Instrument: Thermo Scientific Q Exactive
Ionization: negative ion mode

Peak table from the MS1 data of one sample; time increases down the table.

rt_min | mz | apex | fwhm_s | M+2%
12.96 | 243.098 | 9.5e4 | 4 | -
12.96 | 220.082 | 9.0e4 | 3 | -
12.96 | 121.041 | 8.9e4 | 7 | -
12.96 | 97.041 | 8.7e4 | 3 | -
12.96 | 208.082 | 7.3e4 | 7 | -
12.96 | 264.109 | 6.8e4 | 2 | -
12.96 | 124.052 | 6.6e4 | 4 | -
12.96 | 204.088 | 6.2e4 | 3 | -
12.96 | 92.025 | 6.0e4 | 13 | -
12.96 | 125.036 | 5.7e4 | 6 | -
12.96 | 139.051 | 5.5e4 | 23 | -
12.96 | 160.061 | 5.3e4 | 10 | -
12.96 | 178.072 | 4.7e4 | 21 | -
12.96 | 138.067 | 4.6e4 | 4 | -
12.97 | 258.182 | 8.4e4 | 11 | -
12.98 | 156.998 | 1.1e5 | 4 | -
12.99 | 164.072 | 3.3e5 | 6 | -
12.99 | 138.980 | 6.8e4 | 2 | -
13.00 | 118.993 | 4.0e5 | 8 | -
13.00 | 143.916 | 6.3e4 | 47 | -
13.00 | 120.041 | 4.8e4 | 112 | -
13.01 | 186.965 | 1.1e5 | 15 | -
13.02 | 119.076 | 2.1e5 | 2 | -
13.02 | 161.913 | 5.7e4 | 16 | -
13.03 | 96.939 | 2.1e5 | 8 | -
13.03 | 156.998 | 1.3e5 | 3 | -
13.04 | 158.939 | 1.8e5 | 16 | -
13.04 | 117.929 | 1.4e5 | 16 | -
13.04 | 98.956 | 5.9e4 | 13 | -
13.05 | 118.993 | 4.0e5 | 3 | -
13.05 | 118.051 | 2.9e5 | 2 | -
13.05 | 148.044 | 1.2e5 | 5 | -
13.05 | 99.926 | 1.0e5 | 27 | -
13.05 | 194.900 | 7.3e4 | 15 | -
13.05 | 136.892 | 6.9e4 | 16 | -
13.05 | 123.036 | 5.1e4 | 10 | -
13.06 | 96.939 | 1.9e5 | 5 | -
13.07 | 134.895 | 2.1e5 | 16 | -
13.08 | 194.937 | 2.1e5 | 11 | -
13.08 | 197.895 | 1.7e5 | 17 | -
